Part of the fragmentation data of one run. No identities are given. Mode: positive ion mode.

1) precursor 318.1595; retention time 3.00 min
m/e,norm. int.
84.045,90
84.081,213
86.097,82
88.040,102
99.008,45
101.109,58
102.055,109
102.091,168
116.072,187
120.081,313
129.102,999
130.067,78
130.108,87
136.039,78
146.059,55
157.061,68
159.112,59
172.054,42
173.130,108
181.061,93
186.092,76
188.072,88
201.057,41
201.116,156
217.083,72
231.167,49
244.168,113
276.169,89
311.099,44
316.213,64

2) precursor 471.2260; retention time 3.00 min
m/e,norm. int.
70.065,149
87.059,61
88.040,67
120.082,40
129.105,110
159.076,75
176.103,65
184.106,117
185.055,164
195.040,43
202.088,45
203.066,121
212.104,385
212.135,70
229.154,74
230.077,68
230.154,60
231.062,158
244.167,42
256.130,999
257.138,87
268.138,62
273.156,569
274.155,121
280.167,89
292.092,56
325.185,192
326.150,43
326.185,65
327.097,54
345.112,83
369.205,42
442.157,113
452.129,58
469.278,40

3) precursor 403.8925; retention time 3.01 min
m/e,norm. int.
70.065,356
72.081,186
84.081,231
102.055,111
110.071,396
118.085,64
120.080,121
129.102,999
132.083,71
156.077,103
164.119,94
166.061,175
195.117,101
199.110,120
210.090,100
220.108,319
223.108,89
227.106,91
237.136,964
240.135,448
241.135,108
251.151,259
258.146,116
290.167,106
308.171,93
309.151,94
323.202,85
324.210,119
328.159,65
332.215,82
336.160,152
350.217,368
352.194,99
356.143,87
380.193,185
398.208,106

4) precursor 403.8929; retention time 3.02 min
m/e,norm. int.
70.067,85
72.081,101
84.044,96
84.082,112
102.054,66
110.070,167
117.059,40
118.086,97
120.081,92
129.103,999
130.101,76
136.077,64
139.083,53
166.066,50
209.143,80
220.109,139
222.123,91
223.110,60
225.086,50
226.156,48
237.133,319
238.138,82
240.135,508
241.139,67
251.150,100
253.127,54
258.142,83
297.162,46
304.166,42
309.155,42
350.223,107
351.224,62
380.192,47

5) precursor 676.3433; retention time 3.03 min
m/e,norm. int.
70.065,291
87.056,127
106.050,303
129.102,157
185.094,150
187.070,176
203.103,339
217.084,187
231.100,226
240.142,107
274.110,147
313.186,190
345.139,157
407.183,101
407.698,110
416.201,254
416.694,215
438.694,105
447.196,104
450.720,134
455.720,117
456.212,516
456.710,249
464.724,750
465.224,588
465.721,102
498.766,225
499.263,238
507.267,999
507.771,539
521.259,353
521.764,200
543.288,131
589.248,160
612.521,120
656.353,140

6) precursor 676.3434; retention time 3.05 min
m/e,norm. int.
70.065,342
102.054,169
106.050,456
129.102,99
183.149,121
187.071,185
203.104,346
204.109,115
217.082,182
231.096,395
232.100,94
274.105,101
292.112,95
313.186,86
416.199,281
416.700,103
442.231,128
447.198,79
450.727,142
451.227,90
455.714,119
456.210,362
456.711,276
464.722,999
465.223,267
498.261,156
498.759,183
507.267,922
507.767,559
508.272,219
514.265,113
521.264,341
521.763,91
554.277,95
589.246,102
619.304,151

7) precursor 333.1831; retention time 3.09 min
m/e,norm. int.
72.081,53
84.044,267
84.081,347
85.047,55
86.096,336
87.102,51
88.039,47
101.107,72
102.056,106
114.078,47
120.080,290
129.066,251
129.103,999
130.071,56
130.099,50
139.086,61
151.991,45
197.126,321
215.086,50
222.126,108
223.102,52
223.128,50
225.126,73
240.135,370
241.138,92
249.079,45
259.141,47
294.186,116

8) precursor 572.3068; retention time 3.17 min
m/e,norm. int.
70.066,394
86.098,263
129.100,378
183.149,270
185.096,118
203.103,999
212.141,113
216.135,185
231.098,704
232.103,118
249.119,102
337.690,418
385.187,134
408.196,113
416.195,411
416.706,125
425.221,127
433.208,166
442.230,591
443.236,166
447.199,139
447.708,164
455.719,155
456.719,127
457.213,134
464.724,272
465.220,236
465.725,159
490.291,117
498.761,113
507.267,424
507.768,129
528.285,109
543.273,185
560.262,118
569.278,146

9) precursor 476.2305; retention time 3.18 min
m/e,norm. int.
86.096,198
87.054,43
101.072,49
120.082,97
129.103,104
130.086,47
156.107,51
183.113,54
187.073,50
201.125,999
202.127,111
204.133,49
229.115,62
240.138,48
245.078,52
294.181,88
413.143,51

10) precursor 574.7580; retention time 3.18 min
m/e,norm. int.
70.066,846
102.056,195
129.103,507
183.144,207
195.077,198
203.101,549
216.131,198
231.098,999
299.171,213
309.152,201
313.187,300
341.163,243
350.170,204
359.163,186
398.706,204
424.221,237
442.228,225
443.228,243
443.254,258
444.232,261
451.218,186
456.724,213
464.717,606
465.226,198
465.730,207
490.281,216
507.261,543
507.765,393
508.257,201
521.269,318
525.268,207
543.280,357
544.276,201
561.291,228
572.024,225
572.193,312

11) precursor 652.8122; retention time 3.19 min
m/e,norm. int.
86.098,95
129.103,228
226.121,48
240.134,51
244.127,80
355.176,61
456.745,45
476.679,48
530.767,48
538.774,45
589.321,45
602.023,53
652.805,999

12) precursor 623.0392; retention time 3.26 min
m/e,norm. int.
289.943,41
331.956,66
351.961,60
393.971,142
413.976,85
415.972,108
455.987,147
457.987,46
475.994,164
477.988,284
478.981,38
540.006,923
541.008,75
558.018,236
559.022,53
623.032,999

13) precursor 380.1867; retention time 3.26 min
m/e,norm. int.
103.054,51
120.081,999
129.069,44
130.065,176
172.078,45
175.087,159
190.088,104
235.109,116

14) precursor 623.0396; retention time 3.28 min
m/e,norm. int.
289.942,42
331.955,80
351.961,53
353.959,49
393.972,157
413.977,81
415.971,86
455.989,137
457.982,41
475.994,149
477.991,280
540.007,867
541.009,104
558.017,304
623.033,999

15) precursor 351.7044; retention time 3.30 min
m/e,norm. int.
72.081,159
84.081,93
86.097,67
113.107,67
115.053,61
120.082,58
129.103,463
132.081,521
151.082,58
158.060,67
159.092,388
168.113,116
170.060,999
171.063,216
173.092,66
186.121,151
196.111,80
198.079,67
200.177,74
201.124,73
224.101,84
242.194,75
250.161,66
257.196,65
267.177,62
293.136,80
310.149,71
317.131,54
327.169,69
349.203,66

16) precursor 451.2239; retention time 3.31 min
m/e,norm. int.
72.082,49
84.081,65
103.057,41
120.080,999
121.085,119
129.102,91
136.074,51
141.066,74
159.076,76
175.085,44
187.068,44
235.108,119
236.119,45
393.211,144
451.218,95

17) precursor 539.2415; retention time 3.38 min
m/e,norm. int.
72.081,42
84.044,83
86.097,41
102.055,41
120.080,65
132.105,47
136.076,999
137.079,112
155.079,40
181.064,97
199.069,142
217.080,116
227.066,149
243.133,50
245.077,171
251.105,75
279.095,56
295.165,167
344.123,40

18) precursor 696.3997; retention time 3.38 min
m/e,norm. int.
86.099,95
132.102,185
215.144,124
227.105,63
229.157,419
230.158,86
240.141,63
298.150,82
321.194,204
339.207,166
340.193,73
342.132,76
351.171,119
352.162,66
361.145,61
383.228,61
413.149,83
422.235,113
440.251,72
441.257,81
450.240,83
468.245,555
469.249,135
487.581,60
554.258,57
597.299,54
678.373,72
696.399,999

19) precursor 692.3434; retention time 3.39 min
m/e,norm. int.
215.140,999
216.142,115
263.142,119
342.134,390
360.137,148
383.229,169
413.171,771
414.167,111
431.177,313
468.247,220
469.250,125
470.220,181
471.227,113
474.221,169
571.276,164
622.030,144

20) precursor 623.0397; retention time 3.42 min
m/e,norm. int.
129.102,77
136.077,42
217.083,135
226.154,74
237.125,57
245.079,103
289.946,59
290.929,41
328.113,48
331.954,101
346.123,42
351.961,76
353.959,48
355.201,49
393.968,173
395.966,43
413.976,138
415.973,110
455.986,192
457.986,60
475.993,236
477.988,396
540.006,999
541.008,133
558.017,334
623.032,986

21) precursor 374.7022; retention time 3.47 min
m/e,norm. int.
70.066,251
84.045,216
84.082,94
86.097,159
88.040,172
102.055,219
120.081,248
129.103,731
130.064,44
136.037,96
139.049,40
143.117,65
154.050,71
157.062,83
172.062,68
181.063,165
183.152,92
197.125,49
199.071,124
217.083,359
218.086,40
225.126,47
229.155,999
230.159,69
231.121,41
243.134,58
245.079,116
249.125,48
254.153,40
269.097,56
297.086,64
329.119,40
357.251,74

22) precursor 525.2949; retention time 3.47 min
m/e,norm. int.
70.066,101
84.083,101
116.070,54
120.068,58
120.081,125
129.105,44
141.104,50
155.086,44
159.091,68
187.105,68
235.110,61
240.133,67
375.969,53
525.289,999

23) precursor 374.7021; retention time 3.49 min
m/e,norm. int.
70.066,361
84.044,179
84.081,305
86.096,150
88.040,242
97.038,53
98.025,63
102.055,213
120.083,249
129.103,805
130.070,61
130.106,77
132.099,47
136.038,90
139.051,57
154.051,123
157.059,69
172.061,84
181.063,315
182.042,43
186.091,56
199.072,183
200.059,65
217.083,452
229.156,999
230.161,178
249.125,100
254.150,86
269.092,57
276.173,117
311.103,51
311.243,43
340.219,42
356.196,43
357.249,90

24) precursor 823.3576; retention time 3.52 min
m/e,norm. int.
187.070,265
201.123,400
226.080,164
229.120,617
263.099,193
280.130,492
286.138,617
300.162,180
316.115,510
328.149,140
356.119,155
387.189,249
391.162,155
409.171,624
410.174,178
412.146,172
415.180,999
416.181,205
431.161,137
516.228,238
526.219,245
527.214,187
544.225,768
545.227,282
577.224,175
595.240,433
641.248,250
658.268,578
659.267,656
660.256,202
778.331,250
788.307,193
805.341,172
806.323,602
807.342,164
808.331,143

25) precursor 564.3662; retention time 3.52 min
m/e,norm. int.
70.067,126
84.081,125
86.098,278
89.060,999
102.056,143
129.101,112
133.086,875
169.097,153
169.135,100
177.113,247
185.094,96
212.105,112
217.084,91
221.140,88
242.115,87
281.120,112
352.190,91
372.219,90
492.320,90

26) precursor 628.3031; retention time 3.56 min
m/e,norm. int.
136.079,157
147.077,318
181.057,80
199.074,77
217.083,658
226.156,313
227.156,96
235.143,75
245.079,999
246.085,117
265.120,242
294.152,129
300.119,102
328.114,518
329.122,129
346.124,829
347.129,209
355.199,230
364.188,169
463.183,172
474.270,128
491.179,481
492.178,88
502.268,239
506.757,143
509.194,258
510.192,127
563.260,72
580.260,95
590.248,124
608.255,334
609.259,82
619.296,85
619.790,150
625.038,160
628.297,99

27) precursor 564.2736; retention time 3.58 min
m/e,norm. int.
102.057,47
120.081,69
129.102,156
136.076,69
159.092,52
166.086,106
181.062,45
199.072,56
213.086,52
217.083,532
226.156,491
227.159,55
237.124,215
245.078,707
246.082,56
265.118,108
277.118,61
328.115,265
329.121,63
346.123,339
347.125,52
355.199,148
356.203,42
364.191,41
423.227,95
463.190,48
491.178,164
492.183,59
509.188,86
520.277,999
521.282,213
522.287,46
555.265,71
555.756,66

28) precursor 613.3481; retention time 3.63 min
m/e,norm. int.
86.098,66
129.103,58
167.079,95
185.090,84
201.125,67
203.139,47
217.115,47
229.114,55
229.158,51
242.155,32
280.164,41
298.187,46
369.218,48
387.225,101
388.224,32
498.295,33
613.342,999

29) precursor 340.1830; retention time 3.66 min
m/e,norm. int.
173.127,229
321.125,218
338.168,289
340.179,999

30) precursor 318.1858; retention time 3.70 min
m/e,norm. int.
115.055,49
116.058,72
117.051,42
118.067,62
130.066,379
131.068,83
132.081,792
133.084,126
142.067,138
143.071,61
144.080,373
145.083,80
158.084,46
159.092,999
160.091,49
170.060,255
171.064,76

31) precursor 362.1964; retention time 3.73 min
m/e,norm. int.
84.083,116
86.096,90
129.103,315
130.105,72
133.082,64
150.055,77
173.130,129
197.085,79
197.169,72
277.091,62
304.160,74
338.910,97
359.687,132
362.191,999

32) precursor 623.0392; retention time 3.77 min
m/e,norm. int.
289.945,51
331.954,73
351.960,56
353.953,37
393.971,159
395.963,45
413.978,109
415.974,122
455.987,176
475.993,151
477.990,344
540.005,892
541.010,105
558.018,294
623.031,999

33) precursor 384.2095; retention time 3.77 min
m/e,norm. int.
89.060,75
133.087,38
144.078,72
149.058,39
177.113,59
267.123,40
381.695,69
384.205,999

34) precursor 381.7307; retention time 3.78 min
m/e,norm. int.
89.060,999
120.081,500
133.086,788
262.123,826
270.969,397
365.158,461

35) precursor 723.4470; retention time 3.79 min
m/e,norm. int.
84.080,135
86.097,80
102.058,62
120.079,67
129.102,999
130.102,66
166.090,57
215.118,40
226.119,308
226.158,49
227.069,47
227.102,73
240.136,255
244.129,198
245.128,48
258.143,97
277.164,51
294.181,212
295.185,50
314.166,78
332.138,51
355.167,88
397.200,50
409.091,46
415.161,104
423.227,162
484.203,44
536.310,87
544.203,138
545.204,56
585.256,52
657.291,132
665.368,51
716.310,84

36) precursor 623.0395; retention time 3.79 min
m/e,norm. int.
269.938,49
287.950,43
289.944,58
331.956,77
351.958,67
353.956,44
373.965,40
393.971,168
413.979,84
415.971,119
455.988,148
457.985,50
475.995,176
477.990,350
540.006,882
541.005,93
558.017,246
623.032,999

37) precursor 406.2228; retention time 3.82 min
m/e,norm. int.
74.063,23
89.061,116
120.082,28
133.086,101
177.112,43
221.144,29
261.128,37
403.209,65
403.712,49
404.206,28
406.217,999

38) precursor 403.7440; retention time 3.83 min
m/e,norm. int.
89.060,999
120.083,388
133.086,715
144.077,450
166.092,555
381.194,475
402.146,376

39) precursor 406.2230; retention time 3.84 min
m/e,norm. int.
70.066,673
133.086,752
143.117,730
177.112,931
189.043,999
262.127,662
341.231,741
390.157,662
403.727,786

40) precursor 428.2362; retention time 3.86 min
m/e,norm. int.
89.061,57
133.086,45
166.090,35
177.111,35
425.223,72
425.726,61
426.233,39
428.230,999

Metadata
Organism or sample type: Homo sapiens
Acquired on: maXis
Preparation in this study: Stool extracted overnight at 4 C in 70% methanol with sulfamethoxazole standard, diluted 1:4; Kinetex C18 UPLC, Bruker maxis qTOF, positive mode, data-dependent MS2.
Run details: material: feces; clinical group: inflammatory bowel disease
Dataset: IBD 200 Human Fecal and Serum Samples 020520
